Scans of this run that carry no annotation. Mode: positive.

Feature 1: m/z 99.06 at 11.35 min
<MZ>81.0705 82.0657 88.0048 97.0101</MZ>
<y>18 100 33 13</y>

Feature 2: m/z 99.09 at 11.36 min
<MZ>81.0705 82.0657 88.0048 97.0099 99.0920</MZ>
<y>16 100 39 11 25</y>

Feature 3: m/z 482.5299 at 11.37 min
<MZ>85.1017 124.0335 226.2539 254.2840 258.2786 282.3143 464.5181 482.5292</MZ>
<y>1 1 1 10 5 1 11 100</y>

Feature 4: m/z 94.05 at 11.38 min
<MZ>93.0453 94.0418 94.0530 94.0656</MZ>
<y>5 16 19 100</y>

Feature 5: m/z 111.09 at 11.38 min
<MZ>88.0048 97.0100 111.0919</MZ>
<y>100 28 58</y>

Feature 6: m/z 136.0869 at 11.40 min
<MZ>82.0657 83.0607 91.0547 93.0704 94.0660 95.0608 96.0687 109.0762 119.0610 121.1012 136.0870</MZ>
<y>2 4 2 2 2 37 19 23 2 4 100</y>

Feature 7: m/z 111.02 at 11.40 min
<MZ>88.0047 97.0099</MZ>
<y>100 38</y>

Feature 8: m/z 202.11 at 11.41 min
<MZ>114.9566 120.0558 132.9668 161.0820 178.9597 179.0926 202.1087</MZ>
<y>26 7 8 100 15 10 15</y>

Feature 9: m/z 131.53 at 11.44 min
<MZ>88.0047 97.0099 115.9643 116.9722 121.9663</MZ>
<y>100 32 26 6 4</y>

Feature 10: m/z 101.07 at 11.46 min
<MZ>83.0496 84.0688 84.0813 89.0024 90.0012 98.0075 101.0713</MZ>
<y>35 10 24 28 9 9 100</y>

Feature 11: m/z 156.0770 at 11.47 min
<MZ>97.0763 98.0478 110.0716 114.0665 139.0741 156.0775</MZ>
<y>3 55 100 17 54 7</y>

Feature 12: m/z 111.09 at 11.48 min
<MZ>88.0047 97.0099 111.0919</MZ>
<y>100 38 54</y>

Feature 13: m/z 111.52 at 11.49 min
<MZ>85.0766 88.0047 89.0024 95.0608 97.0099 98.0076 98.9617</MZ>
<y>4 100 49 3 28 16 2</y>

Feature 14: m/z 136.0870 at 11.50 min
<MZ>91.0545 95.0608 96.0685 107.0608 109.0763 119.0605 121.1016 136.0868</MZ>
<y>2 35 22 2 23 3 2 100</y>

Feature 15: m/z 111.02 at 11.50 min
<MZ>88.0048 97.0099</MZ>
<y>100 39</y>

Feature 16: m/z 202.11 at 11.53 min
<MZ>114.9565 120.0559 132.9669 160.9493 161.0821 178.9595 179.0928 202.1087</MZ>
<y>31 7 13 6 100 22 10 13</y>

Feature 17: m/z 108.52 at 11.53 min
<MZ>80.0502 81.0454 81.0705 82.0657</MZ>
<y>28 76 100 35</y>

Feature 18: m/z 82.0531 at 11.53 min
<MZ>81.0453 82.0486 82.0531 82.0655</MZ>
<y>46 30 100 32</y>

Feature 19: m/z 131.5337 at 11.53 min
<MZ>88.0048 97.0100 100.0143 115.9643 116.9724 121.9662</MZ>
<y>100 30 2 25 6 5</y>

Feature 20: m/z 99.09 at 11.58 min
<MZ>81.0704 82.0656 88.0047 97.0099 99.0920</MZ>
<y>25 100 54 22 33</y>

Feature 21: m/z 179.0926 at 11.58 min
<MZ>95.0608 97.0400 120.0559 137.0821 161.0819 179.0926</MZ>
<y>17 2 3 100 3 19</y>

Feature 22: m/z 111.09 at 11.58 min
<MZ>88.0048 94.0655 97.0100 111.0920</MZ>
<y>68 2 28 100</y>

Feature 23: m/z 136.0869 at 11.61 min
<MZ>91.0547 92.0504 95.0608 96.0686 104.1210 109.0764 119.0604 136.0867</MZ>
<y>7 1 10 10 1 32 9 100</y>

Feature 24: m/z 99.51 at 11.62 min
<MZ>81.0705 83.0860 88.0047 97.0099</MZ>
<y>5 67 100 36</y>

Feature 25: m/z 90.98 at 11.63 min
<MZ>84.9462 86.9416 88.0047 89.0024</MZ>
<y>11 4 100 46</y>

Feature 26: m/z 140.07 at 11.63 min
<MZ>98.9617 111.9686 114.0891 116.9721 140.0681</MZ>
<y>13 6 3 100 75</y>

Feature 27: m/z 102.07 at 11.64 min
<MZ>80.9959 85.0400 88.0234 90.0012 91.0010 95.9519 99.0064 100.0061 102.0668</MZ>
<y>3 3 4 100 87 3 29 36 19</y>

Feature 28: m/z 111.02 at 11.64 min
<MZ>88.0047 97.0099 98.9616</MZ>
<y>100 31 3</y>

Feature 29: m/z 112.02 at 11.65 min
<MZ>88.0048 89.0024 98.0076 100.9571</MZ>
<y>6 100 33 3</y>

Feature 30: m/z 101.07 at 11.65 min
<MZ>89.0025 90.0012 98.0077 99.0065 101.0713</MZ>
<y>100 31 34 12 13</y>

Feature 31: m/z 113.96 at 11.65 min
<MZ>90.0013 90.9482 91.0011 100.0063 113.9639</MZ>
<y>6 48 66 26 100</y>

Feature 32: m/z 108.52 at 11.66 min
<MZ>85.0073 86.0069 88.0047 95.0122</MZ>
<y>23 100 10 6</y>

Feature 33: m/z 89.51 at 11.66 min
<MZ>87.0045 87.5061</MZ>
<y>100 2</y>

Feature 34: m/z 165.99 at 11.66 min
<MZ>83.9303 84.0449 84.9463 98.9617 115.9643 116.9721 124.0870 124.9566 125.0710 133.9744 142.9668</MZ>
<y>3 3 4 3 100 17 35 3 3 7 45</y>

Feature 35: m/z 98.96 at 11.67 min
<MZ>87.0045 88.0047 90.9479 96.0097 97.0099 98.9618</MZ>
<y>100 65 11 8 20 7</y>

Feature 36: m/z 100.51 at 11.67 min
<MZ>86.9416 89.0024 98.0076</MZ>
<y>3 100 32</y>

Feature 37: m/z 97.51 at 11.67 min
<MZ>86.0068 88.9528 90.9479 95.0121</MZ>
<y>100 10 4 7</y>

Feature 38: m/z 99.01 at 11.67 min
<MZ>84.9463 87.0045 88.0047 90.9481 96.0096 97.0099</MZ>
<y>4 100 72 11 6 23</y>

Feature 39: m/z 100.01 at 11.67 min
<MZ>84.9461 86.9416 88.0047 89.0024 97.0099 97.9540 98.0076</MZ>
<y>4 4 100 53 33 3 19</y>

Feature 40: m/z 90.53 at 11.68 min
<MZ>84.9462 87.0046 88.0047</MZ>
<y>13 4 100</y>

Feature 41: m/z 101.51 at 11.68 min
<MZ>80.9960 83.0496 88.0237 88.9392 89.0025 90.0012 98.0076 99.0064</MZ>
<y>3 5 46 3 8 100 4 38</y>

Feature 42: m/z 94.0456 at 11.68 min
<MZ>80.0349 82.0143 82.9945 83.0148 91.0012 91.9998</MZ>
<y>22 100 3 4 26 9</y>

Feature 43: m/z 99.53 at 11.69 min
<MZ>84.9462 87.0047 88.0047 97.0099</MZ>
<y>5 3 100 33</y>

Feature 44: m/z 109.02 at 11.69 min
<MZ>86.0069 95.0121</MZ>
<y>100 8</y>

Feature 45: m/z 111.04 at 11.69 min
<MZ>87.0045 88.0047 97.0099 98.9615</MZ>
<y>11 100 31 2</y>

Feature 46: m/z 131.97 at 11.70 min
<MZ>88.0047 89.0024 90.9037 90.9482 97.0099 98.0075 99.0037 103.9560 113.9639 115.9642 116.9720 117.9596 121.9663 122.0193</MZ>
<y>57 25 60 14 22 7 4 4 100 23 3 9 15 11</y>

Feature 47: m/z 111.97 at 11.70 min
<MZ>88.0048 88.9528 89.0024 97.0098 98.0076 100.9571 111.9686</MZ>
<y>7 9 100 3 38 3 17</y>

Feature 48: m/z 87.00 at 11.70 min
<MZ>84.0104 85.0074</MZ>
<y>8 100</y>

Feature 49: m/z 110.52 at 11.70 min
<MZ>87.0045 88.0046 90.9481 96.0097 97.0099</MZ>
<y>100 16 4 4 4</y>

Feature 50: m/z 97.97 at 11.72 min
<MZ>86.0069 87.0045 90.9481 96.0098</MZ>
<y>11 100 9 6</y>

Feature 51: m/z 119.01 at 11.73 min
<MZ>83.9302 85.0073 85.9459 91.0547 94.0124 95.9446 97.0161 101.9410 102.9485 103.9566 113.9638</MZ>
<y>4 100 7 28 7 3 4 3 2 2 9</y>

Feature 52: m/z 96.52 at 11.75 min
<MZ>85.0073 87.0046 88.9529 89.9403 90.9482 94.0124</MZ>
<y>100 10 3 2 16 6</y>

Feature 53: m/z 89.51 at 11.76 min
<MZ>87.0045 87.5060</MZ>
<y>100 3</y>

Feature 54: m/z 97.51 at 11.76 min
<MZ>86.0069 88.9530 90.9481 95.0120</MZ>
<y>100 7 2 3</y>

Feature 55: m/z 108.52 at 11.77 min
<MZ>85.0074 85.9460 86.0069 88.0047 88.9528 95.0120</MZ>
<y>9 3 100 3 4 4</y>

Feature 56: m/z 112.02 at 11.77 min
<MZ>88.0047 88.9529 89.0024 97.0099 98.0076 100.9570</MZ>
<y>7 20 100 3 35 2</y>

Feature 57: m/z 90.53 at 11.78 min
<MZ>84.9462 87.0046 88.0047</MZ>
<y>9 16 100</y>

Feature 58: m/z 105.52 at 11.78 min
<MZ>87.0047 88.0762 90.9481 94.0125</MZ>
<y>100 19 51 58</y>

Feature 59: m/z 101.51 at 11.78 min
<MZ>80.9961 83.0497 83.9303 88.0236 89.0024 90.0012 97.0080 98.0076 99.0063</MZ>
<y>5 11 4 20 8 100 10 3 36</y>

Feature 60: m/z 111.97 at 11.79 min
<MZ>88.0047 88.9529 89.0024 98.0077 111.9687</MZ>
<y>7 14 100 41 23</y>

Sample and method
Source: Streptomyces albus
Instrument: Q Exactive
Preparation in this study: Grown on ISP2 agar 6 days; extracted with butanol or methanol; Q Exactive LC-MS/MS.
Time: 6 days
Medium: ISP2 agar
Strain: J1074
Title: Streptomyces albus J1074
Accession: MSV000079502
